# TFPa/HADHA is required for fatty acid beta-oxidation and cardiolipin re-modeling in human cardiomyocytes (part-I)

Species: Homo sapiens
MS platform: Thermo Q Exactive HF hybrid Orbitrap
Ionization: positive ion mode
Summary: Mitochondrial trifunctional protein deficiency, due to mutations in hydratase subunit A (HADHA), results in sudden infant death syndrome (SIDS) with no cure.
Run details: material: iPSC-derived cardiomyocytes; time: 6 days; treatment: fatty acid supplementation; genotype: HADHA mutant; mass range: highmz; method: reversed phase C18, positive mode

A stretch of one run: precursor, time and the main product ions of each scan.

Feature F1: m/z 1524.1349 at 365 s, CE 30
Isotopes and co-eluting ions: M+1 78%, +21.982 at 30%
"m/z","интенсивность"
"79.0544","80"
"81.0697","110"
"93.0698","68"
"95.0854","114"
"138.0633","59"
"217.3409","56"
"304.1938","174"
"304.2305","103"
"341.3046","338"
"364.2622","78"
"391.3207","335"
"474.8736","63"
"613.5535","107"
"629.5516","999"
"630.5524","59"
"655.5670","112"
"685.7405","55"
"710.4366","57"

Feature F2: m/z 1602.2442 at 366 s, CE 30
"m/z","интенсивность"
"86.0964","124"
"125.0001","54"
"146.9825","55"
"184.0734","999"
"185.0772","63"
"304.2121","40"
"788.6231","53"
"789.6150","46"
"814.6462","55"
"815.6304","44"

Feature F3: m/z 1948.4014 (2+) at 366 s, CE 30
"m/z","интенсивность"
"120.9664","251"
"125.0002","40"
"164.0083","353"
"184.0742","393"
"304.2236","105"
"341.3053","173"
"465.2354","42"
"629.5500","244"
"630.5511","147"
"651.5326","519"
"652.5358","266"
"710.4356","53"
"710.5597","45"
"749.5054","212"
"750.5062","75"
"792.5523","999"
"793.5536","646"
"794.5546","76"
"814.5342","380"
"815.5352","166"

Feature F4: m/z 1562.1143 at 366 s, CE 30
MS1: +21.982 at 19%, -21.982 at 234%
"m/z","интенсивность"
"95.0856","67"
"120.9663","528"
"164.0084","544"
"304.2118","101"
"341.3060","107"
"629.5481","86"
"630.5535","85"
"651.5328","559"
"652.5369","506"
"749.5070","173"
"750.5183","141"
"792.5513","999"
"793.5547","979"

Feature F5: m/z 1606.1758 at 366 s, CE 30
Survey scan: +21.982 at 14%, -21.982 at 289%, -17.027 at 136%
"m/z","интенсивность"
"70.0937","45"
"86.0963","227"
"124.9375","44"
"146.9817","664"
"167.9798","199"
"184.0738","298"
"185.9915","46"
"250.3291","44"
"304.2201","175"
"351.2306","50"
"465.2388","72"
"508.2830","52"
"565.4905","41"
"584.1970","44"
"627.5296","60"
"631.5580","72"
"653.5442","447"
"712.8143","44"
"751.5189","59"
"777.5340","196"
"810.5884","191"
"814.5306","819"
"836.6136","999"
"966.7852","49"
"1354.9655","47"

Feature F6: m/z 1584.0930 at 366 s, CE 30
"m/z","интенсивность"
"86.0965","79"
"125.0001","44"
"167.9799","76"
"184.0734","999"
"465.2380","80"
"530.2626","43"
"814.5156","730"

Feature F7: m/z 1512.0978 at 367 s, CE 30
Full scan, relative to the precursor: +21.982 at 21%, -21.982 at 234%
"m/z","интенсивность"
"120.9657","338"
"164.0085","535"
"304.1910","56"
"304.2252","84"
"579.5347","152"
"601.5082","134"
"629.5456","65"
"651.5332","521"
"699.4871","73"
"742.5343","599"
"749.5051","179"
"792.5528","999"
"794.5372","41"

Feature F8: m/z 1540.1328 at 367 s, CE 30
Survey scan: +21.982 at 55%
"m/z","интенсивность"
"71.0857","42"
"81.0698","51"
"93.0699","46"
"95.0855","68"
"341.3049","279"
"629.5498","999"
"770.5701","46"

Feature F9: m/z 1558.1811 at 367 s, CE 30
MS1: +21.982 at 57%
"m/z","интенсивность"
"86.0964","73"
"184.0734","999"
"304.2041","62"
"788.6151","239"

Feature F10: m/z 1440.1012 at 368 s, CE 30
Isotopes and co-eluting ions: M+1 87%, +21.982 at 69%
"m/z","интенсивность"
"95.0855","88"
"304.1912","49"
"304.2280","46"
"579.5338","999"

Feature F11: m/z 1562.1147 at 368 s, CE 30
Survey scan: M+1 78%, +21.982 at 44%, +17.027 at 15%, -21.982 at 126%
"m/z","интенсивность"
"74.6774","48"
"87.2402","55"
"101.8590","72"
"120.9658","256"
"164.0083","207"
"184.0733","263"
"202.5637","56"
"304.2018","288"
"382.5918","71"
"473.7017","67"
"537.2540","65"
"651.5284","346"
"682.2604","73"
"710.7311","73"
"749.5158","92"
"765.5151","57"
"792.5526","999"

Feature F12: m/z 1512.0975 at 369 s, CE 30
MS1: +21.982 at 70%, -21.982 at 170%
"m/z","интенсивность"
"91.0412","119"
"120.9665","458"
"126.7589","136"
"139.6422","121"
"164.0083","562"
"191.0718","113"
"194.0559","106"
"260.8741","128"
"264.1862","133"
"281.4913","128"
"304.1993","608"
"455.4646","143"
"579.5354","197"
"651.5317","302"
"742.5339","278"
"750.5691","132"
"792.5424","999"

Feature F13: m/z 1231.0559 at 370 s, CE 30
"m/z","интенсивность"
"77.9503","48"
"88.8754","47"
"90.0212","46"
"101.0571","50"
"128.9962","46"
"271.0876","48"
"304.1977","271"
"313.3434","54"
"399.6748","50"
"559.3184","50"
"588.5331","992"
"665.5118","999"
"711.4235","71"
"782.0390","60"

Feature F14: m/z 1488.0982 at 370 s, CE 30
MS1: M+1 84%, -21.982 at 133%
"m/z","интенсивность"
"120.9660","695"
"157.8120","136"
"164.0081","785"
"304.1964","521"
"315.0609","141"
"400.9042","114"
"571.3403","116"
"579.5281","180"
"601.5153","170"
"627.5330","275"
"699.4792","158"
"711.5977","235"
"742.5397","791"
"768.5612","999"
"1028.7732","127"

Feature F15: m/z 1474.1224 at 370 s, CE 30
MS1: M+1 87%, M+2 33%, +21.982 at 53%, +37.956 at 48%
"m/z","интенсивность"
"78.0524","83"
"95.0858","142"
"123.9061","86"
"163.9593","78"
"304.2102","473"
"364.2613","118"
"391.3200","416"
"579.5354","999"
"605.5464","97"
"729.2621","83"

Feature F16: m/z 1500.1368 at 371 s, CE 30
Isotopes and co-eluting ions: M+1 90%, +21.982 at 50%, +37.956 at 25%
"m/z","интенсивность"
"81.0697","109"
"83.0853","88"
"95.0857","165"
"109.1010","75"
"121.1011","67"
"304.2289","41"
"363.2872","107"
"364.2623","137"
"391.3211","384"
"605.5509","999"
"613.5550","70"

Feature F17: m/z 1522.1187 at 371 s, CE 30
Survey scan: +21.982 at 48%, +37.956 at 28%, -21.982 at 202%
"m/z","интенсивность"
"81.0698","44"
"95.0857","57"
"120.9663","362"
"164.0083","536"
"184.0732","46"
"304.1918","65"
"304.2311","64"
"605.5477","168"
"627.5280","220"
"635.5363","41"
"725.5125","101"
"733.5081","204"
"768.3997","57"
"768.5504","999"
"776.5560","668"

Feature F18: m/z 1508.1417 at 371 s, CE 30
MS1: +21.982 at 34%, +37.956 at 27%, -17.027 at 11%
"m/z","интенсивность"
"79.0544","53"
"81.0701","134"
"93.0699","108"
"95.0858","168"
"107.0856","47"
"109.1015","46"
"121.1010","41"
"184.0740","212"
"266.2843","113"
"279.2684","44"
"304.1929","64"
"304.2327","43"
"363.2910","199"
"364.2610","382"
"391.3205","999"
"392.2934","43"
"613.5613","163"
"754.5723","121"

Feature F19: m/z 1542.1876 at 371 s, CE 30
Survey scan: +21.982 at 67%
"m/z","интенсивность"
"184.0736","999"
"185.0770","47"
"304.2171","96"
"788.6092","46"
"789.6172","82"

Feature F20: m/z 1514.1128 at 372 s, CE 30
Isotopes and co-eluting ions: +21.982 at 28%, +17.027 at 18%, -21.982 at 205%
"m/z","интенсивность"
"120.9663","396"
"164.0083","508"
"184.0740","55"
"304.2057","58"
"605.5515","227"
"627.5311","342"
"725.5095","192"
"768.5518","999"

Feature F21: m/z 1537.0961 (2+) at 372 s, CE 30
"m/z","интенсивность"
"167.9803","126"
"184.0734","199"
"185.9901","42"
"304.2244","79"
"441.2368","59"
"506.2607","106"
"605.5515","52"
"712.0743","65"
"790.5325","999"
"791.5367","998"

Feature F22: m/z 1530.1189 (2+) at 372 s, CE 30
"m/z","интенсивность"
"120.9663","181"
"164.0081","320"
"184.0737","48"
"304.2146","161"
"605.5474","141"
"635.5355","59"
"643.5654","64"
"733.5129","335"
"776.5551","999"
"790.5311","244"
"791.5291","128"
"2139.8289","43"

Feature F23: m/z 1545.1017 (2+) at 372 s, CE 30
"m/z","интенсивность"
"78.1487","53"
"81.9331","55"
"100.4552","58"
"117.9964","45"
"124.9372","59"
"134.5918","57"
"167.9799","123"
"184.0731","499"
"304.2043","270"
"441.2367","58"
"543.8091","62"
"606.5957","57"
"696.1499","63"
"768.5485","61"
"776.5489","72"
"790.5322","999"
"791.5394","828"
"798.5286","433"
"799.5355","419"
"819.1010","60"
"983.6954","62"
"2204.2078","74"
"2256.5320","69"
"2257.3240","72"

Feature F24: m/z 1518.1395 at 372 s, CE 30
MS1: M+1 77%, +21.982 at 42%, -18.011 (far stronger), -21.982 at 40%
"m/z","интенсивность"
"71.0857","41"
"81.0699","65"
"83.0854","42"
"95.0854","156"
"97.1010","50"
"120.9658","129"
"121.1012","43"
"164.0080","127"
"184.0740","48"
"265.2530","44"
"304.2102","197"
"605.5498","915"
"606.5554","134"
"631.5653","999"
"712.0015","45"
"768.5473","169"
"769.5475","43"
"770.5538","40"
"1061.4182","50"

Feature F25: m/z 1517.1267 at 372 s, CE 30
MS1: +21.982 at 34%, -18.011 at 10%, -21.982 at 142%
"m/z","интенсивность"
"81.8644","139"
"109.1015","197"
"114.9932","156"
"120.9662","783"
"164.0079","999"
"304.2260","661"
"341.3039","168"
"510.5076","134"
"550.5844","161"
"605.5483","657"
"606.5549","635"
"608.1169","146"
"628.5391","279"
"629.5487","560"
"630.5496","619"
"696.5152","151"
"726.5081","246"
"768.5493","286"
"769.5520","862"
"770.5530","699"
"771.5660","196"

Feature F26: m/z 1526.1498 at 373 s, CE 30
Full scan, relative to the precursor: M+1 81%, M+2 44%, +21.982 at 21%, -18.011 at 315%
"m/z","интенсивность"
"79.0544","78"
"81.0700","267"
"88.4225","60"
"93.0701","85"
"95.0857","224"
"97.1009","88"
"109.1012","220"
"120.9661","214"
"121.1016","76"
"135.1163","80"
"164.0083","235"
"199.9600","53"
"244.1941","58"
"304.2087","415"
"364.2617","241"
"391.3206","757"
"605.5508","582"
"627.5301","74"
"631.5662","999"
"707.9145","56"
"713.7269","64"
"768.5502","99"
"776.5656","83"
"790.5316","214"
"903.1918","60"
"914.8387","59"
"920.5995","66"
"1012.9767","58"

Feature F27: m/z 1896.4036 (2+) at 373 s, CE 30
"m/z","интенсивность"
"81.0703","69"
"95.0853","77"
"109.1007","52"
"120.9661","487"
"164.0084","774"
"304.2093","248"
"391.3215","97"
"422.6583","49"
"441.2389","64"
"605.5495","690"
"606.5549","280"
"627.5336","231"
"628.5350","95"
"635.5366","56"
"712.0600","52"
"725.4992","158"
"726.5143","83"
"733.5118","256"
"768.5501","999"
"769.5509","609"
"770.5526","68"
"776.5568","587"
"777.5559","321"
"790.5311","307"
"791.5286","226"
"798.5356","94"
"1054.4694","50"
"1307.2979","52"

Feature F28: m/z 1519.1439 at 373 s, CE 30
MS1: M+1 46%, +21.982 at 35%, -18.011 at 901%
"m/z","интенсивность"
"71.0858","53"
"81.0699","197"
"83.0855","111"
"85.1014","59"
"95.0856","222"
"97.1012","86"
"109.1014","95"
"120.9662","255"
"121.1014","82"
"147.5799","47"
"164.0080","286"
"184.0733","92"
"201.5652","50"
"208.0110","54"
"304.2182","324"
"605.5486","982"
"606.5546","929"
"627.5283","104"
"631.5659","833"
"632.5690","999"
"713.6749","85"
"725.5017","99"
"768.5436","455"
"769.5547","224"
"776.5574","56"
"782.6485","60"
"790.5320","60"
"814.0925","58"

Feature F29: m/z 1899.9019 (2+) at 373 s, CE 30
"m/z","интенсивность"
"79.0541","75"
"95.0855","108"
"95.7282","78"
"120.9659","557"
"144.8840","70"
"164.0087","761"
"243.9374","69"
"304.1945","142"
"304.2307","125"
"391.3218","149"
"605.5433","518"
"606.5490","154"
"627.5295","311"
"710.4601","101"
"725.5021","104"
"726.5085","83"
"733.5093","142"
"768.5488","999"
"769.5531","356"
"776.5569","848"
"777.5558","372"
"790.5306","422"
"791.5292","346"
"798.5345","84"
"1260.0277","77"
"1292.4436","68"
"1431.4283","74"
"2860.7073","82"

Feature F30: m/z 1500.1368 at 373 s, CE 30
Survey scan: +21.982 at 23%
"m/z","интенсивность"
"71.0855","41"
"81.0699","108"
"83.0856","64"
"93.0699","54"
"95.0856","134"
"97.1013","59"
"109.1013","83"
"121.1013","54"
"135.1169","42"
"266.2843","48"
"364.2611","176"
"391.3205","470"
"605.5500","999"
"613.5548","54"

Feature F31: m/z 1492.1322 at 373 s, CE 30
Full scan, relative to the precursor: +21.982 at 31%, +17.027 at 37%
"m/z","интенсивность"
"81.0700","46"
"83.0856","41"
"95.0855","64"
"605.5501","999"

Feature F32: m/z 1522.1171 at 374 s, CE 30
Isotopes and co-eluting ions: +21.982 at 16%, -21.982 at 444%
"m/z","интенсивность"
"81.0702","41"
"95.0857","73"
"120.9662","431"
"164.0084","582"
"304.2244","49"
"605.5519","212"
"627.5316","245"
"635.5394","68"
"725.5093","119"
"733.5138","233"
"768.5506","999"
"776.5565","964"

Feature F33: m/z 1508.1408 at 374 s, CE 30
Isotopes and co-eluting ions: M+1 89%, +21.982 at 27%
"m/z","интенсивность"
"79.0544","45"
"81.0699","100"
"83.0856","40"
"93.0700","77"
"95.0857","113"
"107.0856","50"
"109.1014","53"
"121.1015","49"
"266.2848","94"
"279.2691","59"
"304.2263","50"
"363.2897","65"
"364.2611","338"
"391.3206","999"
"613.5538","115"
"754.5755","106"

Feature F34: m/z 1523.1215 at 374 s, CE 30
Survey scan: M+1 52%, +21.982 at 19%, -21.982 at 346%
"m/z","интенсивность"
"81.0697","55"
"120.9661","873"
"135.1173","43"
"164.0083","999"
"279.2691","48"
"304.2176","219"
"493.2698","59"
"605.5482","256"
"606.5482","143"
"627.5316","246"
"628.5313","190"
"636.5429","43"
"725.5057","187"
"726.5079","72"
"733.5123","225"
"734.5128","170"
"768.5507","944"
"769.5536","752"
"776.5554","855"
"777.5591","722"
"1393.9515","40"

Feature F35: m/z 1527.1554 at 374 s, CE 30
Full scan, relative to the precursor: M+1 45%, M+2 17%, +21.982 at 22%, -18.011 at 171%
"m/z","интенсивность"
"71.0856","73"
"79.0543","94"
"81.0699","366"
"83.0856","209"
"91.0542","69"
"93.0699","113"
"95.0857","395"
"97.1013","102"
"107.0854","62"
"109.1008","188"
"121.1015","87"
"135.1164","81"
"164.0084","202"
"184.0737","356"
"265.2526","74"
"295.8398","65"
"304.2130","270"
"364.2595","108"
"390.2752","301"
"391.3208","999"
"392.3248","350"
"605.5507","878"
"606.5554","802"
"631.5659","846"
"632.5695","693"
"639.5662","61"
"776.5543","64"
"1083.9384","60"

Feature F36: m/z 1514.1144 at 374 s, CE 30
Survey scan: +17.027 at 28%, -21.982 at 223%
"m/z","интенсивность"
"95.0852","87"
"120.9662","757"
"164.0084","958"
"184.0736","106"
"304.2057","118"
"605.5479","246"
"606.5506","212"
"627.5318","363"
"628.5359","367"
"725.5089","168"
"726.5156","167"
"768.5503","999"
"769.5562","953"

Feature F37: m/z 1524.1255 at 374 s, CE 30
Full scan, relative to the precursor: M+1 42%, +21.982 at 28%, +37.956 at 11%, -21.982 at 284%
"m/z","интенсивность"
"81.0697","125"
"83.6504","79"
"84.0941","78"
"88.9431","80"
"116.6913","77"
"120.9659","823"
"126.6236","80"
"147.0382","78"
"164.0083","999"
"169.3506","82"
"221.9863","84"
"287.4087","83"
"304.2164","528"
"523.4049","75"
"605.5478","184"
"606.5489","149"
"627.5284","155"
"628.5325","195"
"629.5461","340"
"712.1430","103"
"726.5081","102"
"734.5201","192"
"768.5455","410"
"769.5566","868"
"770.5567","577"
"776.5546","443"
"777.5612","611"
"778.5685","192"

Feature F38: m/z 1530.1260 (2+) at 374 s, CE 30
"m/z","интенсивность"
"109.1009","42"
"118.5874","44"
"120.9662","237"
"164.0086","395"
"176.3284","42"
"179.3027","46"
"184.0734","56"
"257.5630","40"
"304.1864","73"
"304.2245","109"
"493.2659","49"
"605.5523","276"
"635.5363","72"
"643.5687","305"
"733.5152","345"
"768.5491","42"
"776.5558","999"
"790.5261","209"
"791.5370","76"
"1362.9001","44"

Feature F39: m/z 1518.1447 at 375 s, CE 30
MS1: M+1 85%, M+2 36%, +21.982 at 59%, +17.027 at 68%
"m/z","интенсивность"
"81.0699","62"
"83.0856","44"
"95.0855","152"
"97.1011","53"
"109.1008","42"
"120.9655","60"
"121.1011","54"
"164.0084","104"
"184.0737","144"
"304.2273","102"
"308.2947","61"
"605.5507","835"
"631.5657","999"
"768.5446","62"

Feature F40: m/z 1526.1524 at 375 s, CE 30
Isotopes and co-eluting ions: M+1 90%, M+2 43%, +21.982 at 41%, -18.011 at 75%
"m/z","интенсивность"
"81.0700","182"
"83.0854","59"
"93.0702","41"
"95.0861","185"
"97.1010","56"
"109.1010","106"
"121.1009","46"
"135.1165","57"
"164.0091","41"
"184.0734","175"
"304.2014","147"
"364.2598","57"
"390.2776","210"
"391.3212","746"
"605.5494","999"
"631.5657","600"
"639.5668","58"
"780.5829","42"

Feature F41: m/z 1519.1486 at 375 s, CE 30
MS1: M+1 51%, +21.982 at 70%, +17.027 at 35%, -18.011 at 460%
"m/z","интенсивность"
"81.0698","94"
"83.0851","91"
"88.2703","72"
"95.0854","325"
"109.1007","150"
"111.9833","80"
"120.9656","91"
"164.0084","89"
"184.0730","692"
"251.2748","90"
"304.2201","366"
"605.5487","831"
"606.5536","818"
"631.5634","834"
"632.5729","999"
"710.4144","109"
"747.2735","106"
"768.5558","96"

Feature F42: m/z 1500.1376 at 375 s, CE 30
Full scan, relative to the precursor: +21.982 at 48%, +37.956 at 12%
"m/z","интенсивность"
"81.0700","146"
"83.0852","69"
"93.0698","60"
"95.0856","138"
"109.1010","72"
"184.0735","119"
"265.2517","40"
"304.2107","116"
"364.2616","179"
"391.3209","384"
"605.5502","999"

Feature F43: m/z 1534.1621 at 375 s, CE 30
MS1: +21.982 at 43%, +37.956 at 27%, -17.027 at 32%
"m/z","интенсивность"
"73.5689","63"
"81.0697","125"
"87.9827","52"
"87.9976","55"
"95.0858","79"
"99.2739","57"
"107.0856","56"
"121.1009","77"
"129.0241","55"
"184.0731","365"
"304.2074","348"
"342.4383","63"
"364.2612","95"
"390.2759","73"
"391.3208","999"
"434.2500","59"
"530.4172","57"
"533.8491","64"
"580.4033","70"
"712.2768","105"
"790.5168","95"
"849.9575","56"

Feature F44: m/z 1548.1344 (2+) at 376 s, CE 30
"m/z","интенсивность"
"97.4026","79"
"112.4673","69"
"120.9660","647"
"140.7813","79"
"145.9978","96"
"163.1336","70"
"164.0084","999"
"184.0737","290"
"209.2856","80"
"219.1277","77"
"284.7034","84"
"304.2167","277"
"605.5443","165"
"627.5287","168"
"653.5474","129"
"661.5569","100"
"748.0358","77"
"759.5299","167"
"768.5533","909"
"776.5518","345"
"791.5264","96"
"794.5698","349"
"802.5729","776"
"1907.4800","114"
"3042.4810","91"

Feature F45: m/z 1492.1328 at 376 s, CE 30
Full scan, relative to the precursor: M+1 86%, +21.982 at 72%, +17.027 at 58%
"m/z","интенсивность"
"95.0854","43"
"184.0731","101"
"304.2185","111"
"605.5497","999"

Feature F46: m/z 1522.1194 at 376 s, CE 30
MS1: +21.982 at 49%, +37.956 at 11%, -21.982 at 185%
"m/z","интенсивность"
"85.6116","69"
"97.1011","68"
"97.4747","73"
"120.9658","328"
"164.0084","664"
"226.7098","69"
"261.3510","73"
"275.8550","88"
"304.2287","229"
"605.5537","136"
"627.5281","313"
"733.5190","168"
"768.5502","999"
"776.5569","828"

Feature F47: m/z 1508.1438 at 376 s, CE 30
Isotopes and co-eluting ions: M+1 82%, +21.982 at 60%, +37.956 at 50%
"m/z","интенсивность"
"89.0648","144"
"89.5088","139"
"108.5779","156"
"130.8653","177"
"244.1668","190"
"248.7002","177"
"304.2148","838"
"363.2897","223"
"364.2618","223"
"391.3201","999"
"586.3871","181"
"710.4777","222"
"1401.7045","170"

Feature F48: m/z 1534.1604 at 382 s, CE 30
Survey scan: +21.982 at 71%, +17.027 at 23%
"m/z","интенсивность"
"81.0699","138"
"91.0546","97"
"93.0695","102"
"95.0266","71"
"95.0857","92"
"95.1213","75"
"95.7923","84"
"215.1458","79"
"257.3228","81"
"266.6193","73"
"294.3124","95"
"304.2231","344"
"363.2895","477"
"389.3070","999"
"392.2935","520"
"529.1025","89"
"605.1565","88"
"618.6362","89"
"710.4949","80"
"970.0120","85"
"1302.2260","95"
"1339.7528","100"

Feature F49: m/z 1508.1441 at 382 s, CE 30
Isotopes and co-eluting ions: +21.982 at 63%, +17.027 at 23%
"m/z","интенсивность"
"71.8635","52"
"74.1903","59"
"81.0701","63"
"93.0705","65"
"95.0857","89"
"101.1382","61"
"130.1681","56"
"135.3683","63"
"169.9186","80"
"294.3162","85"
"304.1986","156"
"363.2883","999"
"392.2933","545"
"466.5923","59"
"613.5537","101"
"754.5684","222"

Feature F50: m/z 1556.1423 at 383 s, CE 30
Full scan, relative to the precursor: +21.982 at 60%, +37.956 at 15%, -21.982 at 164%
"m/z","интенсивность"
"79.9198","128"
"92.5502","140"
"120.9660","777"
"164.0086","665"
"167.0577","128"
"184.0745","140"
"212.7425","144"
"236.6073","137"
"242.5405","127"
"289.7749","157"
"304.2206","679"
"319.5177","129"
"541.8674","140"
"712.5446","206"
"733.3126","145"
"733.5121","196"
"734.5146","186"
"759.5238","166"
"760.5266","184"
"766.1497","155"
"776.5544","635"
"777.5516","563"
"802.5663","824"
"803.5662","999"

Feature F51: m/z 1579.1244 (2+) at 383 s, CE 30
"m/z","интенсивность"
"71.0213","59"
"74.4340","60"
"75.7548","59"
"93.1040","70"
"123.5211","67"
"167.9801","282"
"187.0027","63"
"213.9336","63"
"295.8130","59"
"304.1871","117"
"304.2275","226"
"710.4788","115"
"798.5374","790"
"799.5366","642"
"824.5547","999"
"825.5596","972"
"1230.9946","78"
